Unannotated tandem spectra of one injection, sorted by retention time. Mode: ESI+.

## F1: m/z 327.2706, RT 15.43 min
105.067:100 309.254:96 275.205:85 291.193:79 91.049:75 293.203:68 107.077:65 93.068:55 289.177:50 325.194:41

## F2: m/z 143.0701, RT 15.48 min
113.030:100 112.025:54 99.017:19 114.036:17 73.078:10 111.925:8

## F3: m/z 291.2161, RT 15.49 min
273.184:100 103.051:84 289.285:67 104.053:64 131.081:63 253.000:41 96.051:38 289.181:36 107.086:35 116.043:33

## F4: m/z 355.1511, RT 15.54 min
353.227:100 91.051:7 337.155:5 143.063:4 271.107:4 283.167:4 117.066:4 320.243:4 160.079:3 272.106:3

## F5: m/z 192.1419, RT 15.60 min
119.047:100 91.050:36 120.050:10 92.056:6 100.071:4 118.065:2

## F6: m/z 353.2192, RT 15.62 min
351.214:100 291.196:5 335.156:3 144.039:2 91.050:2

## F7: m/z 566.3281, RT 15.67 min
566.323:100 355.264:4 336.171:3 564.308:2 376.255:2 538.331:2 373.275:2 296.124:2 371.250:2 322.134:2

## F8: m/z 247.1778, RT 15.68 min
247.179:100 91.051:93 130.074:85 129.064:81 105.076:78 103.052:69 145.061:59 113.021:56 147.107:54 94.074:52

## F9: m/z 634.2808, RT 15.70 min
305.174:100 351.209:38 634.279:19 306.180:16 323.186:14 615.422:12 291.192:9 350.192:9 310.110:9 632.431:7

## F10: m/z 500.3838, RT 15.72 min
483.352:100 498.279:71 117.090:68 119.045:66 355.253:35 481.306:35 301.169:34 309.231:32 480.227:32 325.060:31

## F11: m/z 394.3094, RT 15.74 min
394.310:100 98.094:13 392.277:3 105.062:2 377.221:1 375.219:1 361.277:1 99.101:1 364.189:1 121.094:1

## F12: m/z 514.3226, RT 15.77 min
108.043:100 462.270:51 126.052:34 463.277:17 512.300:13 480.271:11 481.312:7 464.288:7 495.175:5 336.054:5

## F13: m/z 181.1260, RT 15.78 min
135.118:100 109.057:45 98.063:39 104.077:36 93.070:33 122.065:33 107.083:29 105.074:28 118.061:27 97.086:26

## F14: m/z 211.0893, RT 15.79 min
115.054:100 116.056:19 140.049:18 98.054:6 128.052:5 168.065:5 169.074:4 211.087:4 114.038:4 111.060:3

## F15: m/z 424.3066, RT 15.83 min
371.258:100 353.248:97 389.267:26 372.265:25 424.310:19 354.252:16 335.241:8 398.307:7 105.071:5 317.219:3

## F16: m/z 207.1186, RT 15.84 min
110.057:100 109.052:48 130.038:28 124.065:27 131.081:21 137.108:21 105.060:20 178.071:19 122.069:17 136.071:17

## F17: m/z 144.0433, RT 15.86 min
112.016:100 113.028:80 116.040:46 94.989:26

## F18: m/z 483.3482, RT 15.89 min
428.284:100 464.303:99 481.296:80 307.242:72 117.087:59 467.268:53 353.231:51 465.249:50 396.318:44 466.221:44

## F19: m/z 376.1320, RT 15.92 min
330.124:100 376.129:72 331.126:29 356.266:12 374.045:4 359.237:4 167.059:3 95.048:3 338.258:3 321.222:3

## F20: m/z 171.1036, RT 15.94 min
103.051:100 104.052:99 91.049:86 171.100:53 128.047:48 144.082:43 130.084:42 127.092:30 86.011:29 84.991:17

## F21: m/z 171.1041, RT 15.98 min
103.048:100 126.031:76 104.043:69 113.024:52 115.936:13 116.040:12

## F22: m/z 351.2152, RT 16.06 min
351.214:100 349.212:6 296.226:3 289.209:3 278.217:2 297.229:2 335.217:1 333.200:1 314.237:1 291.184:1

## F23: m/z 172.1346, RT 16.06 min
103.058:100 113.031:49 105.035:48 126.044:45 97.095:38 128.044:33 102.054:24 129.948:11

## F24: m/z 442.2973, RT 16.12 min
424.284:100 442.294:61 399.168:33 396.284:32 425.287:27 426.299:11 400.177:9 326.254:8 440.306:7 107.083:5

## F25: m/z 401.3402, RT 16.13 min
383.333:100 105.072:61 273.220:53 385.314:52 384.336:46 131.088:30 385.141:27 95.083:24 293.202:24 256.222:23

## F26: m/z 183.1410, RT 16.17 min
95.081:100 121.102:22 119.081:13 122.107:11 141.082:11 126.090:10 107.080:10 123.083:10 116.060:9 115.051:8

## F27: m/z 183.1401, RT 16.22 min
95.081:100 109.093:21 91.050:14 105.087:11 110.087:10 113.088:9 137.136:9 93.056:7 121.073:7 96.004:6

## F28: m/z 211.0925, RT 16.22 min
115.054:100 140.050:19 116.055:15 169.074:9 141.053:7 139.053:5 142.062:5 167.062:4 168.077:3 193.081:3

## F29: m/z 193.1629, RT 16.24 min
119.048:100 91.050:18 133.092:18 122.055:15 139.094:14 105.088:13 113.027:12 121.073:12 107.094:9 110.063:5

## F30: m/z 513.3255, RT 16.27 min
337.252:100 105.036:83 459.292:53 477.310:27 338.258:23 123.047:20 355.264:20 319.241:13 295.208:13 460.289:13

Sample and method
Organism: Microbacteriaceae
MS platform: micrOTOF-Q II
Insecticidal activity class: C
Material: bacterial culture extract
Medium: A1 liquid medium
Extract: ethyl acetate
Method: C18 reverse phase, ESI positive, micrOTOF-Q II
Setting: marine, Antarctica
Data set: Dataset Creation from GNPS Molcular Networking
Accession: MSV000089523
